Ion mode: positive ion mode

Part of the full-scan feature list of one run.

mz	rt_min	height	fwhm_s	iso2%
434.732	17.91	1.8e1	5	-
185.993	17.92	5.5e1	24	-
112.963	17.92	3.3e1	3	-
129.956	17.92	1.6e1	5	-
508.710	17.92	1.2e1	4	-
275.900	17.93	5.1e1	6	-
100.512	17.93	2.7e1	12	-
163.998	17.93	2.1e1	5	-
155.980	17.93	1.8e1	6	-
143.968	17.94	4.4e1	4	-
105.962	17.94	1.2e1	5	-
110.524	17.94	3.5e1	16	-
117.938	17.94	1.8e1	6	-
364.799	17.94	1.1e1	4	-
184.992	17.95	3.0e1	5	-
126.967	17.95	2.7e1	3	-
127.970	17.95	2.0e1	4	-
109.024	17.96	1.9e1	7	-
176.975	17.96	1.7e1	6	-
453.797	17.97	5.9e1	6	-
510.843	17.97	9.1e0	3	-
304.904	17.98	4.5e1	8	-
129.960	17.98	1.6e1	4	-
254.863	17.98	1.5e1	3	-
507.729	17.98	1.1e1	6	-
306.903	17.99	1.3e1	4	-
206.437	17.99	1.2e1	7	-
125.965	17.99	9.5e0	4	-
263.878	17.99	3.5e1	3	-
183.990	17.99	3.0e1	2	-
136.468	17.99	1.7e1	5	-
217.871	17.99	1.2e1	4	-
158.013	17.99	9.1e0	6	-
112.966	18.00	5.3e1	10	-
140.968	18.00	2.8e1	5	-
218.876	18.00	1.3e1	5	-
148.977	18.00	9.1e0	7	-
143.970	18.01	4.1e1	3	-
131.981	18.01	2.2e1	5	-
145.974	18.01	2.0e1	7	-
127.460	18.01	1.8e1	9	-
185.922	18.01	1.7e1	8	-
125.474	18.01	1.1e1	5	-
262.871	18.02	2.6e1	6	-
180.996	18.02	2.0e1	4	-
105.965	18.03	1.1e1	3	-
146.984	18.04	1.7e1	5	-
153.010	18.04	1.5e1	6	-
330.813	18.04	1.1e1	5	-
318.803	18.05	3.5e1	7	-
137.989	18.05	1.9e1	3	-
242.893	18.05	1.6e1	4	-
257.900	18.05	1.0e1	3	-
359.822	18.05	9.1e0	4	-
480.739	18.05	3.5e1	4	-
260.886	18.06	2.9e1	7	-
217.866	18.06	1.5e1	5	-
247.875	18.07	2.8e1	4	-
244.880	18.08	2.9e1	7	-
125.971	18.09	1.4e1	6	-
365.810	18.09	1.3e1	5	-
482.732	18.09	1.1e1	7	-
261.867	18.10	8.1e0	4	-
241.893	18.10	3.6e1	6	-
406.792	18.10	2.7e1	3	-
140.962	18.10	2.2e1	19	-
235.877	18.10	1.2e1	4	-
109.025	18.10	1.1e1	4	-
234.969	18.10	1.0e1	5	-
117.972	18.10	9.6e0	5	-
361.804	18.11	1.7e1	5	-
376.815	18.11	9.1e0	5	-
272.903	18.12	1.1e1	3	-
217.863	18.13	1.5e1	6	-
117.938	18.13	1.5e1	6	-
126.969	18.13	1.3e1	4	-
127.457	18.13	1.0e1	4	-
276.903	18.14	3.6e1	8	-
263.879	18.14	3.4e1	7	-
248.875	18.14	2.1e1	7	-
217.874	18.14	1.5e1	4	-
144.991	18.14	1.4e1	2	-
552.667	18.14	1.0e1	4	-
100.013	18.14	9.1e0	3	-
159.972	18.15	5.9e1	4	-
297.881	18.15	1.0e1	4	-
139.017	18.16	8.9e0	5	-
143.966	18.17	4.7e1	4	-
241.896	18.17	2.6e1	3	-
144.982	18.18	1.3e1	4	-
184.990	18.19	1.9e1	4	-
406.822	18.19	1.2e1	5	-
254.872	18.21	1.2e1	4	-
414.756	18.21	1.1e1	4	-
299.906	18.21	8.1e0	4	-
193.930	18.22	1.9e1	16	-
183.993	18.22	1.1e1	5	-
105.969	18.22	1.0e1	7	-
248.878	18.23	1.1e1	3	-
217.873	18.26	1.0e1	3	-
263.872	18.27	3.5e1	4	-
241.888	18.27	2.1e1	5	-
126.976	18.27	1.2e1	4	-
114.974	18.28	3.7e1	7	-
305.909	18.30	1.7e1	5	-
185.989	18.31	2.6e1	7	-
114.969	18.32	4.0e1	8	-
145.936	18.32	2.4e1	11	-
143.965	18.32	4.8e1	10	-
115.971	18.34	3.0e1	8	-
146.942	18.34	1.5e1	4	-
149.966	18.34	1.2e1	6	-
338.848	18.34	8.2e0	5	-
131.938	18.35	1.2e1	10	-
155.005	18.36	5.0e1	11	-
140.997	18.36	1.4e1	4	-
117.940	18.37	2.7e1	10	-
156.974	18.37	8.7e0	3	-
139.968	18.38	6.0e1	22	-
111.027	18.38	1.8e1	6	-
154.966	18.38	1.6e1	6	-
235.879	18.38	9.4e0	6	-
304.902	18.42	1.3e1	5	-
143.966	18.43	4.3e1	26	-
155.010	18.43	3.8e1	9	-
193.927	18.43	1.7e1	5	-
260.879	18.43	8.1e0	6	-
115.976	18.44	1.3e1	5	-
275.892	18.44	1.0e1	5	-
142.968	18.45	5.5e1	18	-
186.965	18.45	3.6e1	3	-
107.956	18.45	1.2e1	11	-
140.964	18.46	1.2e1	6	-
159.971	18.47	3.4e1	5	-
145.940	18.49	4.4e1	4	-
193.931	18.49	1.5e1	5	-
159.978	18.51	3.4e1	6	-
408.801	18.51	2.3e1	8	-
201.017	18.52	1.4e1	4	-
276.913	18.54	1.3e1	6	-
304.912	18.54	1.5e1	4	-
118.950	18.58	4.3e1	15	-
102.094	18.58	1.9e1	7	-
275.895	18.58	1.0e1	3	-
262.874	18.58	9.1e0	6	-
258.901	18.59	3.5e1	5	-
154.967	18.60	9.1e0	4	-
235.879	18.60	9.1e0	4	-
128.955	18.60	4.5e1	7	-
146.942	18.61	1.8e1	6	-
137.972	18.62	9.1e0	4	-
193.928	18.63	1.3e1	4	-
144.964	18.63	9.1e0	5	-
128.960	18.64	3.5e1	3	-
117.943	18.64	3.5e1	4	-
186.966	18.64	2.8e1	4	-
155.011	18.64	2.8e1	5	-
155.006	18.67	3.1e1	4	-
246.878	18.69	2.3e1	4	-
130.972	18.70	3.7e1	12	-
101.968	18.70	1.0e1	4	-
111.974	18.71	1.1e1	5	-
161.003	18.71	1.6e1	4	-
139.972	18.73	3.1e1	4	-
118.947	18.75	5.3e1	10	-
258.895	18.75	2.5e1	4	-
155.010	18.75	2.3e1	6	-
263.874	18.75	1.5e1	7	-
154.970	18.76	1.3e1	4	-
135.953	18.77	3.4e1	6	-
408.794	18.77	1.4e1	4	-
246.871	18.78	2.1e1	4	-
159.976	18.78	1.7e1	6	-
128.957	18.80	2.6e1	8	-
144.962	18.80	1.0e1	4	-
117.941	18.81	3.1e1	19	-
182.976	18.81	1.8e1	6	-
146.947	18.81	1.6e1	3	-
100.936	18.82	1.8e1	8	-
158.968	18.83	5.0e1	6	-
145.938	18.85	2.9e1	6	-
102.096	18.87	1.7e1	7	-
142.971	18.88	3.2e1	2	-
139.973	18.89	3.2e1	6	-
201.021	18.89	9.1e0	8	-
146.948	18.90	1.7e1	3	-
185.989	18.91	1.4e1	2	-
159.980	18.92	1.5e1	4	-
163.948	18.92	1.3e1	9	-
143.965	18.93	3.4e1	23	-
158.968	18.93	4.8e1	23	-
142.966	18.93	2.3e1	3	-
408.808	18.93	1.6e1	4	-
114.974	18.93	1.1e1	5	-
174.041	18.94	9.1e0	3	-
186.962	18.96	1.6e1	5	-
130.969	18.97	2.3e1	4	-
146.942	18.98	1.4e1	4	-
102.095	18.98	1.4e1	3	-
246.865	18.98	1.4e1	6	-
135.952	19.00	3.5e1	8	-
145.938	19.02	2.6e1	4	-
144.961	19.02	1.5e1	4	-
135.949	19.03	3.4e1	17	-
155.007	19.03	2.9e1	12	-
201.018	19.03	1.5e1	4	-
130.976	19.04	2.0e1	3	-
154.972	19.04	1.1e1	6	-
117.939	19.07	3.3e1	11	-
102.097	19.07	1.7e1	4	-
146.948	19.08	1.5e1	7	-
107.955	19.11	1.1e1	5	-
453.806	19.11	9.7e0	5	-
149.958	19.11	9.1e0	8	-
201.011	19.13	1.1e1	5	-
185.993	19.14	1.4e1	7	-
160.994	19.15	2.0e1	5	-
159.972	19.15	1.3e1	4	-
117.943	19.16	3.8e1	10	-
160.988	19.16	1.6e1	7	-
102.089	19.16	9.1e0	4	-
146.937	19.17	1.1e1	4	-
100.938	19.19	1.7e1	3	-
128.956	19.20	2.5e1	6	-
186.965	19.21	1.4e1	4	-
107.955	19.21	1.4e1	2	-
142.969	19.24	2.1e1	8	-
100.935	19.29	9.6e0	6	-
135.952	19.30	4.1e1	21	-
145.968	19.30	1.6e1	9	-
102.097	19.30	1.2e1	7	-
139.970	19.31	2.7e1	22	-
220.043	19.31	1.1e1	7	-
117.939	19.33	3.1e1	11	-
145.941	19.34	3.0e1	4	-
143.966	19.35	2.9e1	7	-
160.993	19.35	1.6e1	5	-
145.938	19.41	3.0e1	5	-
186.960	19.44	2.3e1	4	-
